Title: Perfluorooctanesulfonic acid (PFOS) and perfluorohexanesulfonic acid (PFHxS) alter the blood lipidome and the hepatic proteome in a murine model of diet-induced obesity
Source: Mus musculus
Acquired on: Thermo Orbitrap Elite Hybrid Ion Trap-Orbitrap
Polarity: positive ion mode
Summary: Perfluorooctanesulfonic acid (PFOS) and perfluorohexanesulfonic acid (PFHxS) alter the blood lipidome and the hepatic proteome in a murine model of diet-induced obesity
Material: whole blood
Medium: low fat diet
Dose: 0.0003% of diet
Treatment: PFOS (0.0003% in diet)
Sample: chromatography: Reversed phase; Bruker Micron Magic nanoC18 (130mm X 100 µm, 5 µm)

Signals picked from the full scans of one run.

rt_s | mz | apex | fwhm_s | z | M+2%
2145 | 413.057 | 1.0e3 | 21 | - | -
2145 | 400.056 | 1.0e3 | 23 | - | -
2145 | 535.969 | 1.0e3 | 40 | - | -
2145 | 522.354 | 9.0e2 | 26 | - | -
2146 | 448.186 | 1.8e3 | 18 | - | -
2146 | 660.164 | 9.8e2 | 83 | - | -
2146 | 354.641 | 9.1e2 | 35 | - | -
2146 | 547.112 | 9.0e2 | 13 | - | -
2146 | 809.586 | 7.1e2 | 18 | - | -
2148 | 416.051 | 3.0e3 | 10 | - | -
2148 | 508.281 | 1.1e3 | 61 | - | -
2148 | 741.386 | 6.9e2 | 18 | - | -
2150 | 429.217 | 2.6e3 | 18 | - | -
2150 | 776.230 | 1.0e3 | 46 | - | -
2151 | 405.165 | 2.9e3 | 11 | - | -
2151 | 375.790 | 1.1e3 | 19 | - | -
2151 | 354.783 | 8.9e2 | 9 | - | -
2151 | 376.723 | 8.7e2 | 27 | - | -
2151 | 423.148 | 7.4e2 | 12 | - | -
2155 | 691.384 | 1.4e3 | 11 | - | -
2155 | 647.358 | 1.1e3 | 11 | - | -
2155 | 376.780 | 9.7e2 | 18 | - | -
2155 | 730.456 | 8.7e2 | 15 | - | -
2155 | 369.336 | 7.0e2 | 9 | - | -
2157 | 376.711 | 1.5e3 | 17 | - | -
2157 | 382.208 | 1.5e3 | 27 | - | -
2157 | 376.681 | 1.5e3 | 12 | - | -
2157 | 375.971 | 1.3e3 | 18 | - | -
2157 | 376.660 | 1.3e3 | 21 | - | -
2157 | 376.561 | 7.7e2 | 15 | - | -
2160 | 768.536 | 1.4e4 | 12 | 1 | -
2160 | 414.215 | 1.3e4 | 18 | 1 | -
2160 | 358.248 | 1.1e4 | 18 | 1 | -
2160 | 421.317 | 5.7e3 | 12 | 1 | -
2160 | 395.233 | 3.7e3 | 12 | - | -
2160 | 478.197 | 3.1e3 | 15 | - | -
2160 | 414.206 | 3.1e3 | 15 | - | -
2160 | 477.379 | 2.7e3 | 12 | - | -
2160 | 449.348 | 2.6e3 | 12 | - | -
2160 | 528.197 | 2.0e3 | 21 | - | -
2160 | 376.736 | 1.3e3 | 18 | - | -
2160 | 375.944 | 1.3e3 | 18 | - | -
2160 | 353.343 | 1.3e3 | 35 | - | -
2160 | 376.545 | 1.2e3 | 14 | - | -
2160 | 383.216 | 1.1e3 | 21 | - | -
2160 | 434.312 | 1.1e3 | 12 | - | -
2160 | 375.844 | 1.0e3 | 15 | - | -
2160 | 376.552 | 9.6e2 | 22 | - | -
2160 | 376.673 | 9.5e2 | 17 | - | -
2164 | 376.654 | 1.2e3 | 17 | - | -
2164 | 375.831 | 1.1e3 | 17 | - | -
2164 | 431.261 | 8.9e2 | 17 | - | -
2167 | 464.207 | 1.1e3 | 13 | - | -
2169 | 383.080 | 9.4e3 | 13 | 1 | -
2169 | 350.988 | 7.0e3 | 13 | - | -
2169 | 614.179 | 4.3e3 | 21 | - | -
2169 | 496.338 | 2.7e3 | 252 | - | -
2169 | 766.529 | 1.2e3 | 39 | - | -
2169 | 475.018 | 7.9e2 | 39 | - | -
2169 | 355.524 | 7.8e2 | 41 | - | -
2173 | 478.328 | 4.0e3 | 214 | - | -
2173 | 395.063 | 2.9e3 | 91 | - | -
2173 | 383.295 | 2.1e3 | 87 | - | -
2173 | 501.076 | 1.7e3 | 32 | - | -
2173 | 387.289 | 1.5e3 | 23 | - | -
2173 | 650.437 | 1.2e3 | 131 | - | -
2173 | 678.477 | 1.2e3 | 29 | - | -
2173 | 463.221 | 1.1e3 | 90 | - | -
2173 | 463.266 | 1.1e3 | 130 | - | -
2173 | 747.448 | 1.0e3 | 53 | - | -
2173 | 434.082 | 9.3e2 | 78 | - | -
2173 | 518.322 | 7.5e2 | 38 | - | -
2177 | 399.021 | 4.7e3 | 14 | - | -
2177 | 419.277 | 3.0e3 | 33 | - | -
2177 | 469.080 | 1.9e3 | 19 | - | -
2177 | 503.295 | 1.7e3 | 49 | - | -
2177 | 423.236 | 1.4e3 | 24 | - | -
2177 | 634.450 | 1.4e3 | 41 | - | -
2177 | 595.380 | 1.4e3 | 78 | - | -
2177 | 549.038 | 1.3e3 | 56 | - | -
2177 | 371.276 | 1.3e3 | 17 | - | -
2177 | 383.242 | 1.3e3 | 22 | - | -
2177 | 583.253 | 1.2e3 | 13 | - | -
2177 | 455.313 | 1.1e3 | 238 | - | -
2177 | 354.808 | 1.1e3 | 29 | - | -
2177 | 396.976 | 1.1e3 | 78 | - | -
2177 | 399.272 | 1.1e3 | 53 | - | -
2177 | 527.295 | 9.1e2 | 37 | - | -
2177 | 399.046 | 9.0e2 | 22 | - | -
2177 | 710.166 | 8.1e2 | 24 | - | -
2179 | 381.280 | 1.3e4 | 153 | - | -
2179 | 463.130 | 8.2e3 | 29 | 1 | -
2179 | 537.148 | 6.6e3 | 24 | 1 | 24
2179 | 543.098 | 1.7e3 | 140 | - | -
2179 | 370.295 | 1.6e3 | 21 | - | -
2179 | 507.328 | 1.6e3 | 51 | - | -
2179 | 375.250 | 1.5e3 | 74 | - | -
2179 | 480.157 | 1.3e3 | 20 | - | -
2179 | 377.230 | 1.3e3 | 83 | - | -
2179 | 365.135 | 1.1e3 | 17 | - | -
2179 | 354.738 | 1.1e3 | 24 | - | -
2179 | 1072.306 | 1.1e3 | 100 | 1 | 99
2179 | 703.422 | 1.0e3 | 35 | - | -
2179 | 459.024 | 1.0e3 | 96 | - | -
2179 | 353.267 | 9.8e2 | 32 | - | -
2179 | 478.292 | 8.5e2 | 21 | - | -
2179 | 623.409 | 8.1e2 | 19 | - | -
2179 | 467.032 | 7.9e2 | 21 | - | -
2180 | 373.219 | 1.3e3 | 20 | - | -
2180 | 722.503 | 1.2e3 | 47 | - | -
2180 | 679.458 | 1.1e3 | 10 | - | -
2180 | 490.107 | 1.0e3 | 31 | - | -
2180 | 595.135 | 1.0e3 | 20 | - | -
2180 | 590.425 | 1.0e3 | 59 | - | -
2180 | 391.209 | 9.7e2 | 21 | - | -
2180 | 361.197 | 9.4e2 | 29 | - | -
2180 | 1040.268 | 7.1e2 | 22 | - | -
2183 | 623.154 | 3.0e3 | 10 | - | -
2183 | 427.203 | 1.7e3 | 32 | - | -
2183 | 354.723 | 1.3e3 | 22 | - | -
2183 | 406.350 | 1.1e3 | 250 | - | -
2183 | 355.530 | 1.1e3 | 24 | - | -
2183 | 355.568 | 1.0e3 | 27 | - | -
2183 | 383.098 | 9.3e2 | 43 | - | -
2183 | 497.343 | 8.0e2 | 80 | - | -
2183 | 441.104 | 7.3e2 | 18 | - | -
2186 | 423.141 | 3.0e3 | 12 | - | -
2186 | 622.405 | 2.1e3 | 263 | - | -
2186 | 385.178 | 1.9e3 | 134 | - | -
2186 | 546.487 | 1.7e3 | 119 | - | -
2186 | 353.344 | 1.5e3 | 24 | - | -
2186 | 379.085 | 1.5e3 | 10 | - | -
2186 | 551.354 | 1.3e3 | 93 | - | -
2186 | 543.081 | 1.2e3 | 8 | - | -
2186 | 639.406 | 1.2e3 | 67 | - | -
2186 | 354.790 | 1.1e3 | 34 | - | -
2186 | 433.089 | 9.6e2 | 27 | - | -
2186 | 523.132 | 9.2e2 | 18 | - | -
2186 | 470.086 | 9.1e2 | 83 | - | -
2186 | 522.354 | 9.1e2 | 76 | - | -
2188 | 564.125 | 3.7e3 | 143 | - | -
2188 | 355.457 | 1.4e3 | 76 | - | -
2188 | 397.256 | 1.4e3 | 18 | - | -
2188 | 354.681 | 1.3e3 | 29 | - | -
2188 | 423.199 | 1.3e3 | 8 | - | -
2188 | 362.913 | 1.0e3 | 82 | - | -
2188 | 401.230 | 9.3e2 | 18 | - | -
2188 | 1039.268 | 9.3e2 | 59 | - | -
2188 | 523.113 | 8.5e2 | 27 | - | -
2189 | 491.248 | 3.0e3 | 10 | - | -
2189 | 508.274 | 2.4e3 | 7 | - | -
2189 | 471.307 | 1.7e3 | 29 | - | -
2189 | 355.383 | 1.0e3 | 17 | - | -
2189 | 383.331 | 1.0e3 | 41 | - | -
2189 | 448.099 | 9.5e2 | 35 | - | -
2189 | 683.433 | 8.6e2 | 44 | - | -
2189 | 393.209 | 7.8e2 | 21 | - | -
2189 | 641.066 | 7.0e2 | 14 | - | -
2191 | 467.194 | 2.7e3 | 10 | - | -
2191 | 614.159 | 1.3e3 | 54 | - | -
2191 | 355.500 | 1.1e3 | 24 | - | -
2191 | 467.159 | 8.9e2 | 19 | - | -
2191 | 373.199 | 7.9e2 | 20 | - | -
2193 | 352.082 | 1.9e3 | 10 | - | -
2193 | 355.509 | 1.1e3 | 46 | - | -
2193 | 354.716 | 1.1e3 | 27 | - | -
2193 | 355.422 | 9.1e2 | 43 | - | -
2196 | 582.910 | 6.5e3 | 11 | - | -
2196 | 584.907 | 6.0e3 | 11 | - | -
2196 | 367.331 | 3.7e3 | 11 | - | -
2196 | 580.913 | 3.5e3 | 11 | - | -
2196 | 404.220 | 3.1e3 | 11 | - | -
2196 | 355.450 | 1.4e3 | 66 | - | -
2197 | 795.359 | 1.2e4 | 9 | - | -
2197 | 425.149 | 2.6e3 | 11 | - | -
2202 | 431.191 | 2.5e3 | 10 | - | -
2202 | 360.066 | 2.0e3 | 138 | - | -
2202 | 353.343 | 1.6e3 | 34 | - | -
2202 | 468.103 | 1.1e3 | 17 | - | -
2202 | 355.438 | 1.0e3 | 23 | - | -
2202 | 479.297 | 8.2e2 | 32 | - | -
2205 | 448.217 | 2.8e3 | 10 | - | -
2205 | 382.283 | 2.1e3 | 140 | - | -
2205 | 375.046 | 1.5e3 | 18 | - | -
2205 | 355.551 | 1.2e3 | 41 | - | -
2205 | 363.288 | 1.2e3 | 30 | - | -
2205 | 393.225 | 9.4e2 | 18 | - | -
2205 | 385.092 | 8.6e2 | 12 | - | -
2206 | 390.275 | 8.4e3 | 13 | - | -
2206 | 400.248 | 4.9e3 | 16 | 1 | -
2206 | 367.209 | 3.3e3 | 9 | - | -
2206 | 412.257 | 2.8e3 | 16 | - | -
2206 | 365.230 | 1.8e3 | 42 | - | -
2206 | 358.226 | 1.6e3 | 37 | - | -
2206 | 354.589 | 1.3e3 | 61 | - | -
2206 | 439.088 | 1.3e3 | 179 | - | -
2206 | 354.666 | 1.2e3 | 23 | - | -
2206 | 355.544 | 1.1e3 | 21 | - | -
2206 | 379.246 | 8.8e2 | 82 | - | -
2209 | 473.039 | 6.3e3 | 72 | 1 | 20
2209 | 475.054 | 2.0e3 | 74 | - | -
2209 | 381.298 | 1.4e3 | 81 | - | -
2209 | 355.399 | 9.3e2 | 29 | - | -
2209 | 391.077 | 8.8e2 | 12 | - | -
2209 | 547.094 | 8.8e2 | 28 | - | -
2209 | 1113.287 | 6.8e2 | 22 | - | -
2210 | 387.272 | 4.1e3 | 13 | - | -
2210 | 522.136 | 2.7e3 | 112 | - | -
2210 | 379.264 | 2.3e3 | 166 | - | -
2210 | 355.469 | 2.0e3 | 59 | - | -
2210 | 354.664 | 1.5e3 | 74 | - | -
2210 | 354.602 | 1.5e3 | 54 | - | -
2210 | 354.673 | 1.4e3 | 68 | - | -
2210 | 387.289 | 1.3e3 | 44 | - | -
2210 | 355.598 | 1.2e3 | 20 | - | -
2210 | 354.610 | 9.9e2 | 105 | - | -
2210 | 474.076 | 8.9e2 | 26 | - | -
2210 | 400.005 | 7.2e2 | 17 | - | -
2210 | 533.115 | 7.0e2 | 29 | - | -
2213 | 417.039 | 4.5e3 | 44 | - | -
2213 | 565.123 | 9.7e2 | 70 | - | -
2213 | 401.267 | 9.3e2 | 54 | - | -
2213 | 605.135 | 8.5e2 | 29 | - | -
2213 | 508.281 | 7.7e2 | 42 | - | -
2216 | 373.255 | 1.4e4 | 13 | - | -
2216 | 417.282 | 6.4e3 | 13 | - | -
2216 | 575.093 | 1.9e3 | 107 | - | -
2216 | 781.554 | 8.7e2 | 40 | - | -
2216 | 443.083 | 8.3e2 | 50 | - | -
2216 | 439.341 | 7.8e2 | 54 | - | -
2216 | 425.267 | 7.4e2 | 33 | - | -
2219 | 381.261 | 3.0e3 | 23 | - | -
2219 | 401.341 | 2.4e3 | 93 | 1 | -
2219 | 508.366 | 2.1e3 | 125 | - | -
2219 | 354.691 | 1.5e3 | 33 | - | -
2219 | 354.657 | 1.4e3 | 23 | - | -
2219 | 355.443 | 1.3e3 | 35 | - | -
2219 | 354.625 | 1.3e3 | 75 | - | -
2219 | 636.422 | 9.7e2 | 107 | - | -
2219 | 469.136 | 9.4e2 | 47 | - | -
2219 | 395.166 | 8.6e2 | 18 | - | -
2219 | 517.101 | 7.7e2 | 46 | - | -
2223 | 526.376 | 2.8e3 | 117 | - | -
2223 | 547.355 | 2.8e3 | 112 | - | -
2223 | 389.266 | 1.6e3 | 65 | - | -
2223 | 354.645 | 1.0e3 | 16 | - | -
2223 | 423.148 | 1.0e3 | 75 | - | -
2223 | 757.554 | 8.8e2 | 50 | - | -
2223 | 403.282 | 8.7e2 | 25 | - | -
2223 | 578.521 | 8.3e2 | 65 | - | -
2223 | 366.287 | 8.3e2 | 44 | - | -
2223 | 384.253 | 7.6e2 | 21 | - | -
2223 | 365.265 | 7.0e2 | 28 | - | -
2226 | 431.191 | 2.3e3 | 10 | - | -
2226 | 355.464 | 1.3e3 | 62 | - | -
2226 | 354.761 | 1.2e3 | 32 | - | -
2226 | 354.545 | 9.3e2 | 20 | - | -
2226 | 523.133 | 9.1e2 | 59 | - | -
2226 | 448.099 | 9.0e2 | 26 | - | -
2226 | 355.349 | 8.9e2 | 32 | - | -
2226 | 488.282 | 8.0e2 | 31 | - | -
2226 | 1112.288 | 8.0e2 | 27 | - | -
2229 | 399.123 | 1.4e4 | 13 | 1 | -
2229 | 399.058 | 8.7e3 | 80 | - | -
2229 | 353.344 | 1.9e3 | 51 | - | -
2229 | 355.481 | 1.4e3 | 69 | - | -
2229 | 354.684 | 1.1e3 | 57 | - | -
2229 | 429.318 | 1.1e3 | 111 | - | -
2229 | 419.038 | 1.1e3 | 50 | - | -
2231 | 784.584 | 2.7e3 | 70 | - | -
2231 | 355.394 | 1.4e3 | 55 | - | -
2231 | 354.770 | 1.2e3 | 44 | - | -
2231 | 354.790 | 8.1e2 | 27 | - | -
2231 | 487.323 | 7.5e2 | 22 | - | -
2234 | 546.352 | 8.8e3 | 126 | - | -
2234 | 577.283 | 2.9e3 | 9 | - | -
2234 | 594.310 | 2.5e3 | 9 | - | -
2234 | 355.521 | 1.3e3 | 53 | - | -
2234 | 451.319 | 1.3e3 | 18 | - | -
2234 | 453.209 | 1.2e3 | 33 | - | -
2236 | 395.117 | 1.2e3 | 65 | - | -
2236 | 355.425 | 1.0e3 | 19 | - | -
2236 | 355.433 | 1.0e3 | 48 | - | -
2236 | 399.039 | 9.6e2 | 81 | - | -
2236 | 354.786 | 9.5e2 | 28 | - | -
2236 | 354.707 | 8.3e2 | 78 | - | -
2236 | 393.225 | 7.8e2 | 22 | - | -
2236 | 361.197 | 7.2e2 | 9 | - | -
2238 | 507.363 | 1.2e4 | 125 | - | -
2238 | 354.648 | 1.1e3 | 29 | - | -
2238 | 354.711 | 1.1e3 | 49 | - | -
2238 | 354.735 | 1.0e3 | 46 | - | -
2238 | 567.066 | 1.0e3 | 79 | - | -
2239 | 525.178 | 2.4e3 | 98 | - | -
2239 | 659.285 | 2.2e3 | 105 | 1 | -
2239 | 354.796 | 9.2e2 | 17 | - | -
2239 | 427.282 | 8.8e2 | 141 | - | -
2239 | 623.410 | 8.1e2 | 39 | - | -
2242 | 487.279 | 2.4e3 | 110 | - | -
2242 | 400.057 | 2.0e3 | 38 | - | -
2242 | 544.105 | 1.3e3 | 126 | - | -
2242 | 355.509 | 1.2e3 | 87 | - | -
2242 | 550.386 | 1.1e3 | 153 | - | -
2242 | 459.096 | 8.3e2 | 44 | - | -
2243 | 563.125 | 1.4e4 | 137 | - | -
2243 | 389.251 | 2.7e3 | 17 | - | -
2243 | 407.147 | 1.8e3 | 9 | - | -
2243 | 443.277 | 1.6e3 | 29 | - | -
2243 | 391.109 | 1.2e3 | 117 | - | -
2243 | 354.580 | 1.1e3 | 62 | - | -
2243 | 582.245 | 1.1e3 | 109 | - | -
2243 | 369.261 | 8.0e2 | 19 | - | -
2245 | 784.583 | 2.9e3 | 31 | - | -
2245 | 725.555 | 1.2e3 | 141 | - | -
2245 | 355.563 | 9.9e2 | 46 | - | -
2247 | 354.743 | 1.5e3 | 15 | - | -
2247 | 355.401 | 1.4e3 | 13 | - | -
2247 | 355.377 | 1.2e3 | 74 | - | -
2247 | 355.577 | 8.9e2 | 16 | - | -
2248 | 375.102 | 1.8e3 | 71 | - | -
2248 | 354.774 | 1.3e3 | 17 | - | -
2248 | 355.526 | 9.1e2 | 14 | - | -
2248 | 504.307 | 9.1e2 | 17 | - | -
2248 | 608.391 | 8.9e2 | 67 | - | -
2251 | 372.311 | 1.4e3 | 66 | - | -
2251 | 354.599 | 1.1e3 | 34 | - | -
2251 | 355.410 | 1.1e3 | 26 | - | -
2251 | 354.636 | 1.1e3 | 16 | - | -
2251 | 354.779 | 9.5e2 | 26 | - | -
2251 | 457.083 | 8.9e2 | 63 | - | -
2251 | 526.183 | 8.5e2 | 32 | - | -
2253 | 355.533 | 1.6e3 | 57 | - | -
2253 | 354.609 | 1.6e3 | 25 | - | -
2253 | 595.154 | 1.0e3 | 15 | - | -
2253 | 530.323 | 9.7e2 | 22 | - | -
2253 | 354.755 | 8.3e2 | 13 | - | -
2255 | 353.041 | 4.0e3 | 22 | - | -
2255 | 374.102 | 3.0e3 | 95 | - | -
2255 | 354.726 | 1.3e3 | 76 | - | -
2255 | 354.642 | 1.2e3 | 26 | - | -
2255 | 369.145 | 1.2e3 | 22 | - | -
2255 | 399.046 | 1.2e3 | 19 | - | -
2255 | 467.032 | 9.7e2 | 25 | - | -
2255 | 483.151 | 6.9e2 | 31 | - | -
2256 | 620.290 | 1.4e4 | 10 | 1 | -
2256 | 603.263 | 1.1e4 | 10 | 1 | -
2256 | 354.715 | 9.7e2 | 30 | - | -
2256 | 355.543 | 8.7e2 | 21 | - | -
2256 | 376.094 | 7.1e2 | 33 | - | -
2260 | 354.808 | 1.5e3 | 85 | - | -
2260 | 354.655 | 1.4e3 | 37 | - | -
2260 | 655.314 | 9.1e2 | 203 | - | -
2260 | 542.323 | 8.0e2 | 35 | - | -
2263 | 537.148 | 4.5e3 | 59 | - | -
2263 | 398.327 | 2.2e3 | 36 | - | -
2263 | 369.240 | 1.7e3 | 11 | - | -
2263 | 409.133 | 1.3e3 | 95 | - | -
2263 | 491.086 | 8.1e2 | 37 | - | -
2263 | 638.108 | 8.1e2 | 31 | - | -
2268 | 357.277 | 1.2e4 | 14 | - | -
2268 | 415.282 | 1.0e4 | 14 | - | -
2268 | 685.302 | 9.9e3 | 11 | - | -
2268 | 539.146 | 1.2e3 | 93 | - | -
2268 | 354.706 | 1.1e3 | 29 | - | -
2268 | 399.039 | 1.0e3 | 24 | - | -
2272 | 355.334 | 2.0e3 | 45 | - | -
2272 | 785.651 | 1.5e3 | 127 | - | -
2272 | 353.268 | 8.8e2 | 19 | - | -
2272 | 1222.343 | 8.8e2 | 29 | - | -
2274 | 393.261 | 2.2e3 | 29 | - | -
2274 | 485.359 | 1.8e3 | 110 | - | -
2274 | 480.309 | 1.1e3 | 16 | - | -
2274 | 355.438 | 1.0e3 | 20 | - | -
2274 | 377.230 | 9.0e2 | 24 | - | -
2274 | 581.111 | 7.1e2 | 25 | - | -
2276 | 457.099 | 6.0e3 | 102 | - | -
2276 | 383.026 | 1.9e3 | 39 | - | -
2276 | 549.073 | 1.5e3 | 115 | - | -
2276 | 603.533 | 1.2e3 | 244 | - | -
2276 | 638.092 | 8.9e2 | 47 | - | -
2276 | 501.107 | 8.5e2 | 24 | - | -
2276 | 354.697 | 7.8e2 | 24 | - | -
2276 | 354.194 | 7.5e2 | 22 | - | -
2279 | 471.060 | 6.9e3 | 113 | - | -
2279 | 428.891 | 3.2e3 | 7 | - | -
2279 | 452.869 | 2.9e3 | 7 | - | -
2279 | 355.449 | 1.1e3 | 25 | - | -
2279 | 814.686 | 1.0e3 | 152 | - | -
2279 | 764.196 | 7.4e2 | 26 | - | -
2279 | 499.145 | 6.9e2 | 28 | - | -
2280 | 430.888 | 5.7e3 | 10 | - | -
2280 | 432.885 | 4.7e3 | 10 | - | -
2280 | 454.867 | 2.5e3 | 7 | - | -
2280 | 434.882 | 2.0e3 | 7 | - | -
2280 | 401.267 | 1.4e3 | 39 | - | -
2280 | 355.463 | 1.3e3 | 48 | - | -
2280 | 507.101 | 1.1e3 | 41 | - | -
2280 | 738.466 | 1.1e3 | 21 | - | -
2280 | 383.100 | 9.4e2 | 68 | - | -
2280 | 448.342 | 8.1e2 | 11 | - | -
